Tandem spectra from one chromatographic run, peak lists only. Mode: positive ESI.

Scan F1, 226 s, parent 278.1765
m/z	INTENSITY
84.048	7
91.022	50
103.024	6
105.040	58
115.026	15
117.042	65
118.044	8
129.043	21
141.045	8
153.046	5
155.062	41
178.056	31
179.064	36
180.067	6
190.057	6
191.065	100
192.071	28
193.081	18
203.066	32
204.074	35
205.082	58
206.087	9
217.084	14
218.091	73
219.095	12
233.116	76
234.120	11
278.176	31

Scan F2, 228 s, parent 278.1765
m/z	INTENSITY
91.022	47
103.024	7
105.040	55
106.044	6
115.026	17
117.042	71
118.045	7
129.043	27
141.045	10
155.062	43
178.056	31
179.064	38
180.067	5
190.059	8
191.065	100
192.071	33
193.081	13
203.067	36
204.074	32
205.082	54
206.086	11
217.083	14
218.091	73
219.095	11
233.115	72
234.119	10
251.067	7
278.177	26

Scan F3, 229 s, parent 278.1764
m/z	INTENSITY
91.023	48
103.024	8
105.040	61
106.044	7
115.026	15
117.042	60
118.045	9
129.043	24
141.043	10
155.062	41
178.057	32
179.064	41
180.068	7
190.058	7
191.065	100
192.071	26
193.080	14
203.066	37
204.073	37
205.082	59
206.085	13
217.082	14
218.091	75
219.095	15
233.116	73
234.120	12
251.064	6
278.176	28

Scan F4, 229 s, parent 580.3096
m/z	INTENSITY
70.030	48
86.064	40
110.042	21
120.053	23
129.075	23
155.061	11
166.063	17
167.058	11
169.112	54
183.128	17
189.065	11
195.057	13
197.110	25
209.072	10
211.125	13
213.069	10
226.138	22
229.138	100
230.140	17
231.154	21
239.123	80
240.124	13
263.125	91
264.128	11
326.164	12
353.220	11
395.196	10
424.207	15

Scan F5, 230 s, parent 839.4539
m/z	INTENSITY
169.112	27
189.066	8
197.109	8
199.088	7
227.085	26
263.127	17
268.189	7
296.186	8
310.128	21
340.176	14
342.172	11
360.184	8
381.206	37
382.209	9
409.202	94
410.205	23
455.260	15
480.278	25
481.281	7
489.234	32
490.236	8
508.273	100
509.277	29
583.323	54
584.326	19
607.344	41
608.347	15
809.424	12

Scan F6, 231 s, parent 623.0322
m/z	INTENSITY
86.028	5
86.064	5
171.055	5
189.066	27
229.138	4
287.936	4
289.931	7
290.914	4
291.927	4
318.135	5
329.949	5
331.944	13
333.939	5
351.951	10
353.947	4
393.963	23
413.971	14
415.965	14
455.982	18
457.980	7
475.990	22
477.986	37
540.004	100
541.006	9
558.015	34
623.032	93

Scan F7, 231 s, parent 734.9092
m/z	INTENSITY
70.030	5
86.028	6
86.064	12
120.053	8
171.055	5
189.067	100
190.070	10
199.089	5
227.085	8
229.137	5
263.126	9
318.132	4
488.247	4
567.316	4
573.339	4
583.324	8
584.323	4
601.331	5
652.403	5
680.397	9

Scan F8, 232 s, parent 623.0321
m/z	INTENSITY
86.027	6
86.063	5
143.093	5
171.054	7
171.091	4
189.067	35
269.923	4
287.935	4
289.930	8
290.915	5
291.926	4
318.134	5
331.944	14
351.951	9
353.947	5
373.956	5
393.963	23
395.959	4
413.970	16
415.967	14
455.982	21
457.980	5
475.990	23
477.985	35
540.004	100
541.007	9
558.016	31
623.032	88

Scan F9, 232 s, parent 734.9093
m/z	INTENSITY
70.030	4
86.027	7
86.064	13
120.053	10
171.055	5
189.067	100
190.069	11
211.126	5
227.085	8
229.137	5
263.125	7
284.110	4
397.200	5
488.247	5
573.338	4
583.324	5
601.337	5
652.404	5
680.399	8

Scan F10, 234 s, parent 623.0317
m/z	INTENSITY
171.055	4
189.066	17
269.922	4
289.931	7
331.943	12
333.938	4
351.951	9
353.946	5
373.956	4
393.963	20
413.970	14
415.966	14
455.983	18
457.979	5
475.989	21
477.984	36
540.004	100
541.006	10
558.015	31
559.017	4
623.031	95

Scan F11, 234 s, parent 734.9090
m/z	INTENSITY
70.030	5
86.027	9
86.064	16
120.052	11
129.075	5
136.049	4
155.057	5
171.054	9
183.128	7
188.084	4
189.067	100
190.069	9
197.109	6
199.090	4
226.101	5
227.085	5
229.137	7
263.125	12
318.132	4
360.180	5
488.246	5
601.332	5
644.008	4
652.401	6
680.396	8

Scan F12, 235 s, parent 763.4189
m/z	INTENSITY
86.027	7
86.064	7
120.053	8
129.075	4
171.055	6
189.067	100
190.069	10
211.128	5
229.137	7
263.124	7
360.183	11
488.245	4

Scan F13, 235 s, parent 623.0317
m/z	INTENSITY
189.066	10
269.923	5
287.934	4
289.931	6
290.914	4
331.944	12
333.939	4
351.950	9
353.947	4
373.958	4
393.964	22
413.970	14
415.966	14
455.983	19
457.979	5
475.989	22
477.985	35
478.983	4
540.004	100
541.006	8
558.015	32
623.031	95

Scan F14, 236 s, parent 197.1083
m/z	INTENSITY
70.030	28
72.046	6
98.029	41
98.944	11
100.045	8
116.957	4
124.085	48
134.973	4
137.045	10
141.115	15
153.044	7
154.050	100
169.111	22
179.092	6
180.081	5
195.093	8
197.109	41

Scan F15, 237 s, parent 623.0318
m/z	INTENSITY
86.027	7
86.064	5
171.054	6
189.066	39
269.924	5
287.934	5
289.931	8
290.915	5
291.925	5
318.133	6
329.948	5
331.943	13
333.940	4
351.951	9
353.946	6
393.964	23
413.970	16
415.967	14
455.983	20
457.979	7
475.989	22
477.985	38
540.003	100
541.006	10
558.016	30
623.032	94

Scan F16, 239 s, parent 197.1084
m/z	INTENSITY
70.030	31
72.046	14
92.987	7
98.029	48
98.944	8
100.045	10
111.997	13
116.957	7
124.084	39
125.039	5
126.057	4
141.114	9
152.083	8
153.042	18
154.049	100
155.052	11
169.112	23
197.108	25

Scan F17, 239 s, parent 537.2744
m/z	INTENSITY
70.030	36
84.048	24
86.063	16
102.027	8
110.043	10
115.057	11
116.042	8
120.053	23
129.076	41
136.050	22
155.058	10
166.062	11
169.111	30
171.055	13
197.109	13
209.072	12
211.128	10
217.115	22
226.138	34
229.141	11
240.118	12
245.113	16
263.124	100
264.129	20
326.159	18
389.181	15
389.210	11
535.320	32

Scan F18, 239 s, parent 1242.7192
m/z	INTENSITY
155.049	9
171.053	8
189.067	7
229.136	6
263.128	7
318.134	8
341.208	10
360.184	23
361.184	9
403.230	6
426.304	8
431.225	7
488.249	17
573.340	21
583.323	7
601.337	39
602.333	15
771.441	15
772.438	6
789.419	57
790.420	24
791.424	6
884.529	14
941.567	6
1054.642	36
1055.638	13
1056.637	9
1242.720	100

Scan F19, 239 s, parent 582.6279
m/z	INTENSITY
70.030	17
84.048	9
86.064	40
110.042	17
120.052	11
129.075	34
136.050	9
155.057	7
169.112	22
171.055	8
173.107	100
174.110	10
189.066	6
189.103	6
197.110	9
201.104	55
202.106	9
226.138	13
242.168	10
263.125	60
264.128	11
266.147	6
296.183	11
314.195	14
326.160	7
383.220	11
531.349	8
579.345	9

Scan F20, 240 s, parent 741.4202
m/z	INTENSITY
86.064	4
183.128	5
211.125	5
227.101	10
231.153	7
255.098	52
256.102	7
263.126	4
283.094	100
284.098	19
380.152	88
381.156	24
465.244	7
493.241	20
494.243	7

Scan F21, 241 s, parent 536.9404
m/z	INTENSITY
70.029	20
84.048	20
86.065	10
110.042	16
115.057	11
116.043	20
120.053	31
129.075	47
136.049	17
166.063	12
169.110	31
171.055	11
181.076	15
197.108	22
211.125	14
217.114	20
226.138	28
240.117	20
245.113	12
258.129	10
263.124	100
264.127	17
326.161	14
371.168	10
389.179	15
389.211	13
390.180	10
535.319	23

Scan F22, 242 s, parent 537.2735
m/z	INTENSITY
70.030	55
84.048	26
86.063	19
110.043	10
116.041	10
120.052	28
129.075	61
136.049	31
143.092	18
155.058	10
166.065	18
169.110	48
171.054	21
181.112	11
197.107	19
211.125	12
217.115	21
226.138	36
240.117	13
263.124	100
264.127	20
326.159	11
337.181	11
389.177	20
389.217	10
478.717	11
534.314	10
535.321	34

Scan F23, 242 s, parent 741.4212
m/z	INTENSITY
70.029	20
86.029	10
86.064	18
120.053	21
127.060	10
129.076	21
136.049	13
143.056	8
155.057	18
169.111	9
171.055	21
183.130	14
189.065	17
211.127	13
226.100	7
227.100	13
229.138	13
231.154	13
255.097	56
256.101	10
263.124	40
283.095	99
284.100	21
360.182	28
380.153	100
381.156	26
465.247	8
493.243	20

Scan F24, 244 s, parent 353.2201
m/z	INTENSITY
95.053	4
109.072	4
110.041	6
119.058	6
120.051	4
124.047	6
129.074	12
131.062	3
132.055	4
136.049	6
146.035	4
151.023	4
157.079	4
159.094	3
185.113	5
193.077	18
203.088	10
217.139	3
221.099	5
235.152	8
259.153	16
292.247	6
306.197	5
310.263	9
335.209	13
336.214	3
351.204	25
353.220	100

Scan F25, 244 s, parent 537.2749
m/z	INTENSITY
70.030	29
84.047	19
86.064	10
110.042	9
120.053	23
129.075	38
130.079	7
136.050	13
143.056	9
155.060	8
166.063	8
169.111	24
171.054	11
183.127	8
197.109	19
217.115	14
226.138	31
229.138	7
240.119	12
245.115	9
263.125	100
264.127	13
326.159	15
371.166	7
389.178	14
389.205	9
502.250	8
535.318	25

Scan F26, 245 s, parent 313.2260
m/z	INTENSITY
67.019	10
81.036	18
83.053	11
91.021	12
93.038	15
95.054	17
97.070	12
99.049	16
105.040	9
107.056	22
109.072	18
119.057	11
121.073	14
127.085	9
129.041	10
130.023	22
133.073	14
135.090	23
141.102	100
142.106	11
145.077	13
151.088	12
153.103	19
161.108	11
163.088	27
165.104	14
169.100	11
277.203	23

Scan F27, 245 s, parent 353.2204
m/z	INTENSITY
70.031	3
86.027	4
98.032	4
107.058	3
110.041	7
116.040	3
117.041	4
119.059	5
120.052	5
129.075	3
138.064	4
157.076	11
159.093	5
183.057	3
183.125	3
185.112	13
188.065	3
193.075	9
194.081	3
203.088	7
235.154	5
259.154	6
270.171	11
271.176	3
335.211	10
336.209	3
351.203	30
353.220	100

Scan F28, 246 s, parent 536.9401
m/z	INTENSITY
70.029	37
84.048	18
86.063	14
102.024	10
110.042	15
115.057	10
116.043	14
120.053	28
129.075	42
136.051	24
143.092	10
166.064	13
169.112	44
181.075	8
197.109	15
211.125	8
217.118	20
226.136	34
227.084	9
229.136	15
240.116	11
245.113	12
263.125	100
264.126	25
326.162	15
389.179	16
389.216	11
535.319	30

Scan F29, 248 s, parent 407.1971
m/z	INTENSITY
70.031	3
84.047	4
87.068	2
95.054	2
105.039	3
107.056	2
110.043	9
120.053	6
127.060	3
129.075	4
136.050	2
174.106	2
195.085	2
197.108	2
211.127	4
226.136	2
231.109	2
237.100	2
257.119	2
263.066	8
266.143	2
291.064	2
346.183	2
351.132	14
352.141	3
405.218	5
405.247	6
407.197	100

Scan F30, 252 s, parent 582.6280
m/z	INTENSITY
70.030	25
84.012	8
84.048	11
86.063	22
110.042	32
115.057	13
120.054	22
129.076	40
155.058	8
169.111	27
171.054	10
197.110	11
209.074	9
211.124	8
217.115	14
226.138	21
245.112	9
263.124	100
264.129	17
266.145	11
268.115	8
285.230	87
286.231	14
301.104	12
326.158	18
395.197	13
579.346	11
580.357	8

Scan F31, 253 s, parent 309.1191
m/z	INTENSITY
79.020	6
93.039	5
105.040	5
107.056	8
109.073	5
115.007	6
119.057	4
121.036	4
123.018	4
123.054	4
130.975	5
133.075	3
136.051	4
139.029	4
141.102	4
147.094	4
148.990	4
156.053	3
163.053	12
166.061	4
167.000	3
177.107	4
205.105	5
275.189	6
309.117	100

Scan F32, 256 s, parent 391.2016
m/z	INTENSITY
70.029	2
84.048	1
95.016	1
95.055	1
110.042	1
115.057	1
119.058	1
120.053	1
129.080	1
130.977	2
133.074	1
136.051	2
145.075	1
148.985	1
149.001	1
169.080	1
175.092	1
181.077	1
211.126	1
221.099	1
222.084	1
259.082	1
351.139	1
369.148	1
373.180	2
374.179	1
389.213	17
391.201	100

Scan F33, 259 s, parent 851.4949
m/z	INTENSITY
86.064	27
155.058	23
169.111	59
171.053	14
183.128	30
189.066	12
197.110	25
211.126	26
231.154	68
244.113	14
263.125	22
324.218	15
338.126	41
341.170	21
360.181	17
367.230	13
409.201	64
410.202	17
437.197	100
438.201	16
441.303	50
442.302	19
550.284	31
551.291	15
607.311	24
630.838	19
730.951	13
848.406	18

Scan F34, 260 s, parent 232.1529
m/z	INTENSITY
86.025	5
91.022	16
98.030	9
117.042	14
119.057	100
120.060	13
126.063	8
130.975	6
148.989	6
232.154	22

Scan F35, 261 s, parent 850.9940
m/z	INTENSITY
70.031	11
86.063	20
120.054	15
129.076	12
155.056	15
169.110	41
183.129	21
189.067	13
197.107	23
211.126	29
227.085	11
231.153	64
232.155	17
263.122	16
324.218	16
338.122	31
341.172	16
360.183	12
409.201	47
410.203	15
437.197	100
438.197	28
441.302	33
550.281	32
551.289	14
607.303	13
736.406	11
847.905	13

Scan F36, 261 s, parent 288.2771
m/z	INTENSITY
68.998	4
70.030	12
71.051	4
84.050	6
88.043	19
106.056	25
113.031	4
120.055	5
129.045	5
130.976	7
131.061	3
133.073	4
148.990	6
270.267	4
288.277	100

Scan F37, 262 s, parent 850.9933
m/z	INTENSITY
70.029	13
86.064	27
169.112	76
183.127	26
189.065	15
197.110	17
211.127	35
227.084	14
231.154	71
232.156	16
235.090	12
263.125	19
338.125	22
341.174	18
360.181	30
409.200	54
410.207	12
437.197	100
438.200	29
441.301	41
442.302	12
496.310	12
550.285	39
551.292	16
607.309	12
742.454	12
847.904	15
848.416	17

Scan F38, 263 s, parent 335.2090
m/z	INTENSITY
70.030	5
81.038	7
95.054	11
105.041	6
113.034	5
119.023	7
120.054	6
121.071	6
123.015	5
129.076	9
130.976	7
135.090	12
136.049	20
145.077	5
147.020	5
148.991	6
150.982	6
165.031	17
167.052	6
174.104	5
213.097	5
256.040	5
273.080	7
278.234	8
317.202	5
333.155	13
333.190	8
335.208	100

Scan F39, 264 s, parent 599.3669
m/z	INTENSITY
70.030	11
84.047	6
120.054	8
127.059	5
129.077	15
136.050	6
143.057	5
155.060	5
171.053	5
183.128	5
186.101	4
263.126	5
299.246	100
300.249	30
301.104	11

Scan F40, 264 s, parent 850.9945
m/z	INTENSITY
86.064	35
169.111	42
171.055	16
183.127	34
197.108	16
211.125	43
226.106	13
231.152	62
232.154	16
263.124	19
324.217	13
338.125	41
339.126	13
341.170	23
360.182	34
409.203	37
410.198	16
437.197	100
438.201	38
441.301	55
442.304	19
550.284	36
551.284	19
607.310	17
630.840	20
735.908	14
847.902	27
848.405	27

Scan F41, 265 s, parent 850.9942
m/z	INTENSITY
70.029	19
86.064	33
120.053	15
127.059	15
168.996	17
169.112	67
171.053	15
183.129	36
189.068	18
211.126	42
226.103	18
231.153	76
263.126	20
300.142	19
324.215	20
338.125	46
341.171	25
360.183	19
409.200	48
437.198	100
438.199	30
441.299	48
442.305	16
550.283	47
551.282	23
607.308	25
847.899	22
848.402	19

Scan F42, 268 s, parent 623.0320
m/z	INTENSITY
269.923	4
287.935	5
289.930	8
290.915	5
331.944	12
351.951	12
353.947	4
373.956	5
393.964	25
395.957	4
413.970	15
415.966	14
455.983	21
457.977	7
475.989	24
477.984	37
540.004	100
541.007	10
558.014	33
623.031	90

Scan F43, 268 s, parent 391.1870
m/z	INTENSITY
130.974	4
154.993	5
195.028	5
195.065	5
211.061	30
212.063	8
227.057	10
303.091	5
318.116	11
319.122	6
335.122	16
336.127	5
359.157	53
360.162	15
374.182	94
375.184	28
376.184	9
389.213	10
391.186	100

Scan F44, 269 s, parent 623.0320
m/z	INTENSITY
125.964	4
269.923	5
287.935	5
289.931	8
290.915	4
291.925	5
331.944	14
333.939	4
351.950	8
353.947	5
393.964	22
395.959	5
413.970	15
415.966	15
455.982	21
457.978	6
475.990	23
477.985	39
478.982	4
540.004	100
541.006	10
558.015	32
623.032	83

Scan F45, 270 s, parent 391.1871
m/z	INTENSITY
154.994	9
195.028	5
195.062	4
211.061	32
212.063	7
227.057	11
303.093	4
318.119	7
335.119	22
336.124	5
359.159	42
360.160	16
374.183	88
375.184	23
376.182	6
389.213	10
391.187	100

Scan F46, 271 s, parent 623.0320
m/z	INTENSITY
125.964	4
269.923	5
289.930	7
290.916	5
291.927	4
329.947	4
331.944	14
351.951	10
353.947	5
373.956	5
393.963	26
395.960	5
413.970	14
415.967	16
455.982	20
457.979	6
475.989	24
477.985	41
478.982	4
540.004	100
541.006	9
558.016	35
623.032	92

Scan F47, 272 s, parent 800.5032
m/z	INTENSITY
70.029	6
86.064	14
120.053	8
127.059	7
129.075	15
136.049	6
155.057	7
169.112	10
183.092	6
189.067	7
215.121	23
227.086	6
229.141	6
243.118	24
244.120	8
263.123	25
264.125	7
270.135	6
326.166	6
342.192	11
389.216	9
391.202	87
425.236	8
437.186	100
438.196	17
443.245	9
512.273	7
797.475	6

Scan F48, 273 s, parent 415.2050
m/z	INTENSITY
91.022	5
107.056	10
119.057	100
120.061	13
135.055	13

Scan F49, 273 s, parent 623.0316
m/z	INTENSITY
289.931	6
291.927	4
331.943	12
351.951	8
353.946	4
393.963	21
413.970	14
415.966	13
455.982	17
457.978	5
475.990	21
477.985	38
540.004	100
541.006	10
558.015	30
623.032	89

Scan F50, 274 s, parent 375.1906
m/z	INTENSITY
154.993	4
179.031	7
195.064	4
211.060	18
302.121	7
319.125	11
343.163	56
344.167	16
358.187	91
359.190	27
360.188	6
375.190	100

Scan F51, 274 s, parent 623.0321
m/z	INTENSITY
269.922	5
287.935	4
289.931	7
290.915	4
311.935	4
329.947	5
331.943	13
351.951	9
353.946	5
373.957	4
393.963	23
413.970	15
415.965	12
455.982	19
457.979	6
475.989	22
477.985	37
478.984	4
540.003	100
541.005	10
558.014	32
623.031	86

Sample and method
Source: Staphylococcus sp.
MS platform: impact HD
Preparation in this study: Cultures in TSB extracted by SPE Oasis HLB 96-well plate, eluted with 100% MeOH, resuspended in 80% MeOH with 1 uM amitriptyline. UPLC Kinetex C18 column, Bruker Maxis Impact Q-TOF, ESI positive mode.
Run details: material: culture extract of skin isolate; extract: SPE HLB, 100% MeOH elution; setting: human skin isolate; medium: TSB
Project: Human Skin Microbiome Isolates
Keywords: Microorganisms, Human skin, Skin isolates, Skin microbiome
